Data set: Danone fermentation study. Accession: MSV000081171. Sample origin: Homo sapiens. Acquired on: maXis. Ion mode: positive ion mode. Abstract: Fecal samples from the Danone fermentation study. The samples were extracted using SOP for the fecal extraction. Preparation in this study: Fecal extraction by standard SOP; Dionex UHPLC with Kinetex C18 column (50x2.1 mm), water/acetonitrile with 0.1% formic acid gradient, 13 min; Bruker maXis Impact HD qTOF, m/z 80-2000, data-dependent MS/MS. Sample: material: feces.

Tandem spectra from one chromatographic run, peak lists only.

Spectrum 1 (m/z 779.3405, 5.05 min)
120.0779, 2.9
222.2104, 3.7
241.1001, 3.3
288.0191, 4.2
365.1244, 14.7
391.0930, 3.4
401.2756, 3.4
437.0894, 3.4
437.1923, 100.0
438.1947, 33.2
439.1775, 4.5
439.2086, 6.9
485.1059, 3.6
686.4955, 4.5
731.0714, 3.1
736.0853, 3.0
741.2172, 4.2
776.4816, 3.0

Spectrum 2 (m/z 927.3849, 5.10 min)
175.9896, 4.0
181.1074, 4.7
247.9364, 4.2
319.9318, 5.4
447.2159, 4.3
566.9693, 5.9
677.9739, 7.0
678.9651, 4.7
747.3102, 4.6
790.9872, 8.6
807.3527, 5.6
867.3636, 15.3
868.3687, 6.8
869.3586, 4.1
922.9089, 6.5
923.0130, 100.0
924.0125, 48.5
927.3826, 40.5

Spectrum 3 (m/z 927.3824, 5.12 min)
247.9305, 8.3
250.9160, 4.9
305.1895, 7.1
341.9422, 7.2
359.9488, 5.0
365.2101, 7.3
566.9600, 4.8
627.2908, 6.8
678.9790, 13.2
679.9990, 6.5
747.3412, 10.7
790.9949, 21.3
867.3723, 14.3
868.3832, 7.8
923.0132, 100.0
924.0219, 48.0
925.0093, 8.6
927.3815, 33.9

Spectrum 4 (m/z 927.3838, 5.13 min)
221.1302, 4.5
245.9384, 10.2
246.9249, 7.6
247.9314, 16.7
262.1626, 4.5
565.9727, 8.4
677.9718, 5.7
678.9877, 14.0
687.3328, 5.3
807.3253, 6.3
808.3497, 5.7
867.3697, 11.5
895.4145, 5.4
923.0097, 100.0
923.9199, 7.3
924.0226, 53.1
925.0081, 6.2
927.3845, 40.4

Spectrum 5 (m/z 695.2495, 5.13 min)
123.0428, 6.1
132.9521, 7.7
151.1153, 7.0
213.9695, 8.2
225.0797, 7.7
283.0492, 6.1
329.1317, 6.1
335.2339, 8.9
337.1086, 27.0
337.2076, 6.6
338.1137, 7.5
363.1235, 6.1
381.1292, 100.0
382.1267, 41.8
507.2424, 6.3
635.0195, 7.5
657.0048, 6.3
693.4495, 9.6

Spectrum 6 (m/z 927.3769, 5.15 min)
247.9317, 9.8
261.1093, 5.6
288.9033, 7.3
305.1892, 5.1
487.0699, 3.9
544.9708, 3.8
565.9742, 5.9
566.9823, 5.3
677.9831, 3.9
678.9858, 8.0
687.2988, 6.3
790.9967, 9.6
807.3399, 8.6
867.3644, 11.5
868.3802, 6.5
923.0145, 100.0
924.0124, 34.0
925.0113, 4.9

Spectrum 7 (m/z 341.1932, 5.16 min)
105.0332, 13.6
159.1154, 5.7
163.0738, 44.8
167.1026, 4.8
181.0847, 4.5
224.0865, 4.3
247.1029, 4.1
254.2242, 4.5
264.9169, 3.6
266.8944, 4.1
269.1324, 3.6
271.2101, 3.6
285.1233, 6.5
295.2544, 4.7
314.9242, 3.8
338.1013, 4.7
339.1068, 19.9
341.1927, 100.0

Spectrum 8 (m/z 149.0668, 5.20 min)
90.8997, 13.8
91.0531, 11.6
105.0346, 76.1
121.0302, 17.4
134.0135, 13.8
135.1046, 100.0
136.1043, 18.1

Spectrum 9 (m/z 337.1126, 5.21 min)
89.0259, 6.9
130.0773, 6.9
156.0308, 5.1
163.0789, 8.3
188.0037, 5.1
261.0164, 5.7
284.9681, 4.8
293.0126, 4.6
298.0995, 4.8
308.8788, 5.3
316.0596, 4.6
316.2870, 7.6
334.9614, 4.6
335.2200, 100.0

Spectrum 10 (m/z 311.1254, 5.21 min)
91.0448, 6.6
95.0848, 10.7
123.1200, 6.8
142.9159, 7.9
142.9393, 10.7
149.0630, 5.7
173.1174, 10.1
195.1380, 5.9
255.1875, 7.9
256.9605, 6.1
258.1948, 5.7
265.2190, 7.0
273.0680, 5.7
278.2089, 7.2
292.9339, 7.7
293.1956, 5.5
296.2271, 6.3
311.1264, 100.0

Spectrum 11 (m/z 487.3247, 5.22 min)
80.9457, 8.6
114.1122, 11.7
149.0546, 8.6
163.0726, 9.6
173.0814, 11.7
184.0553, 11.3
201.7975, 12.7
214.0854, 11.0
217.1611, 9.6
229.0767, 8.6
276.1710, 8.9
365.1898, 9.3
404.8282, 8.9
412.2960, 8.9
445.2936, 9.3
485.2402, 13.7
485.3301, 10.0
487.3229, 100.0

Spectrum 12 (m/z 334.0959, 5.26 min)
105.0330, 10.7
149.0590, 100.0
150.0627, 13.8
197.0105, 2.6
215.0224, 2.8
334.0962, 13.6

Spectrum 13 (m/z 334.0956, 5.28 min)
105.0331, 12.3
149.0590, 100.0
150.0628, 13.4
197.0123, 2.1
215.0230, 3.6
334.0962, 17.2

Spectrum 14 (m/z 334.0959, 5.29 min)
105.0334, 13.9
149.0593, 100.0
150.0629, 14.2
197.0122, 3.1
215.0213, 5.0
334.0958, 23.2

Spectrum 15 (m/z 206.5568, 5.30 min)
95.0498, 4.5
105.0333, 100.0
106.0330, 8.5
124.0921, 4.5
132.9730, 3.3
148.0932, 5.2
160.9892, 7.8
163.1202, 4.9
165.0999, 4.5
165.1166, 3.5
166.1139, 3.7
179.0042, 12.4
186.0316, 5.4
190.9846, 7.6
195.0460, 22.9
197.0136, 23.5
204.0515, 31.8

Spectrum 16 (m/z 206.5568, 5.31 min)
81.0349, 6.0
95.0485, 6.7
96.0568, 5.2
105.0328, 100.0
106.0334, 7.5
117.0018, 6.2
150.9799, 12.2
160.9949, 5.7
161.9877, 8.3
165.1092, 16.8
168.9901, 10.4
179.0014, 15.3
195.0481, 34.4
197.0101, 44.0
198.0157, 9.6
199.0107, 8.6
204.0150, 8.6
204.0515, 13.0

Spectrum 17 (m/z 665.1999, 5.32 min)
149.0616, 4.7
231.0931, 2.2
334.0952, 3.1
337.1064, 100.0
338.1078, 28.1
339.1078, 3.4
351.0872, 7.9
351.2191, 2.2
353.0787, 33.9
354.0813, 4.2
355.0733, 2.9
355.1748, 3.2
369.1961, 2.1
373.2290, 3.8
385.1925, 2.1
391.2325, 4.4

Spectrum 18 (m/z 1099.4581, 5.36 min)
100.9678, 11.9
155.0900, 9.9
195.1238, 13.1
206.1043, 8.1
229.0925, 7.8
287.1620, 8.4
337.0620, 8.1
337.0988, 20.3
359.2054, 9.0
409.0666, 9.9
470.0371, 10.7
477.2521, 10.4
513.1361, 9.3
779.3520, 8.4
919.4404, 8.4
979.4358, 9.6
1039.4412, 20.3
1099.4574, 100.0

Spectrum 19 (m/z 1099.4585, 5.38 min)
181.0995, 15.5
233.1219, 6.4
307.1690, 6.4
337.1062, 31.2
356.7834, 7.1
361.1481, 6.9
609.0924, 7.4
679.2937, 6.9
799.3489, 9.1
834.8723, 7.9
897.2109, 9.6
920.4072, 7.6
978.8391, 6.6
979.4103, 7.1
1000.4568, 6.9
1039.4337, 16.5
1041.4590, 15.2
1099.4570, 100.0

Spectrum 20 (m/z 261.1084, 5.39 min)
131.9757, 4.6
150.0527, 5.5
159.0862, 6.0
168.9955, 9.1
172.9401, 4.0
180.0807, 6.6
203.1720, 3.8
215.0283, 4.6
222.9999, 6.6
245.2148, 4.4
261.1102, 100.0

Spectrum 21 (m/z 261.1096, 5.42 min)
139.0708, 6.4
141.0045, 4.9
172.9440, 10.7
177.0126, 9.8
179.9162, 5.5
200.9513, 7.5
212.9813, 9.0
213.0364, 5.5
243.1355, 8.1
261.1100, 100.0

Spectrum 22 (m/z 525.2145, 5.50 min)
83.0480, 7.1
105.0338, 5.0
149.0531, 5.2
157.0816, 6.9
175.1115, 5.6
261.1085, 12.9
305.0998, 22.6
306.1046, 8.7
321.1417, 5.2
325.1787, 5.0
337.1137, 8.1
345.3980, 8.7
404.1688, 8.7
409.1284, 6.3
410.1361, 10.5
439.2259, 5.0
523.2219, 7.1
525.2081, 100.0

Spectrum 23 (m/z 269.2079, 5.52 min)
95.0856, 6.1
128.9961, 7.0
129.0942, 8.7
135.0050, 8.0
141.1277, 9.3
158.1901, 7.4
199.0278, 7.7
203.0822, 20.2
210.2369, 7.0
221.1197, 9.3
226.0505, 6.1
233.0608, 7.4
251.2058, 6.7
267.1572, 5.1
269.2115, 100.0

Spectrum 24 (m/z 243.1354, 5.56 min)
99.1156, 7.3
116.9975, 7.1
153.9976, 10.2
216.0526, 10.2
226.1825, 6.8
227.0575, 5.4
229.1583, 7.1
243.1349, 100.0

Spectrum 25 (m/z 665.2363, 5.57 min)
185.1024, 2.1
335.1255, 3.0
337.1035, 59.1
338.1022, 14.3
351.0049, 2.9
351.1196, 100.0
352.1248, 12.4
353.0978, 2.7
353.1279, 4.5
582.7478, 2.3

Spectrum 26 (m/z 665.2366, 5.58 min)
335.1274, 2.7
336.9964, 2.1
337.1046, 68.7
338.1060, 15.0
339.1130, 3.1
351.1199, 100.0
352.1222, 19.0

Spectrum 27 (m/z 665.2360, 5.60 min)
133.0802, 2.6
337.1041, 87.0
338.1091, 22.4
339.1109, 3.3
351.1198, 100.0
352.1216, 18.0
353.1235, 3.8
663.4450, 2.6

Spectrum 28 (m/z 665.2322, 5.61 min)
102.0688, 2.5
121.0994, 2.8
243.1494, 5.2
294.9144, 3.2
337.0599, 6.2
337.1034, 91.1
338.0332, 2.6
338.1102, 8.3
351.0453, 4.2
351.1199, 100.0
351.8424, 2.5
352.1180, 18.6
353.0698, 3.4
408.8345, 3.0
428.7171, 2.6
650.3776, 2.6
663.2399, 2.6
663.4308, 14.0

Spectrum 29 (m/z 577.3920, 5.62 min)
80.0541, 5.3
133.0872, 5.8
181.1237, 6.0
221.1361, 4.8
222.8948, 4.6
242.2860, 4.6
250.8753, 4.5
261.1129, 13.6
337.1031, 39.5
337.1940, 6.4
338.1082, 8.8
365.1323, 10.5
369.1306, 5.7
377.2071, 4.8
490.5866, 4.6
499.1852, 4.5
533.5499, 5.7
577.3943, 100.0

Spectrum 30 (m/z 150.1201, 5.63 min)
89.0624, 10.1
105.0325, 46.2
134.0942, 11.3
135.1050, 100.0
136.1013, 9.4
144.0999, 11.6
